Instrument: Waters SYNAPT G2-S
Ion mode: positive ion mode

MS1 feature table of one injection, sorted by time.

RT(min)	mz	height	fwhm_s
7.75	199.099	5.5e2	3
7.75	255.067	5.1e2	3
7.75	437.281	3.3e2	4
7.78	284.242	4.4e2	5
7.79	139.989	5.9e2	9
7.79	191.145	5.7e2	9
7.79	195.917	2.8e2	3
7.80	467.309	4.2e2	5
7.81	245.118	3.3e2	4
7.81	137.965	2.9e2	5
7.81	190.935	2.6e2	2
7.81	489.321	5.3e2	3
7.81	284.242	4.3e2	10
7.82	291.116	4.6e2	9
7.82	467.809	3.7e2	2
7.83	213.171	3.3e2	6
7.83	191.148	3.0e2	2
7.83	151.924	3.0e2	3
7.83	481.311	3.0e2	2
7.83	144.984	2.7e2	7
7.84	317.055	3.2e2	6
7.85	480.810	5.1e2	2
7.86	213.113	2.7e2	7
7.87	156.044	2.3e2	8
7.87	366.145	3.4e2	8
7.87	511.839	2.9e2	2
7.88	214.921	3.7e2	8
7.88	502.819	2.8e2	2
7.88	513.815	2.7e2	4
7.88	511.336	6.0e2	2
7.88	230.893	3.1e2	4
7.88	267.161	2.8e2	5
7.90	72.938	5.9e2	1
7.90	533.353	2.6e2	2
7.91	151.924	2.3e2	1
7.91	102.014	3.0e2	14
7.91	524.833	2.3e2	2
7.92	240.098	2.6e2	5
7.92	302.082	3.2e2	8
7.92	235.050	2.9e2	7
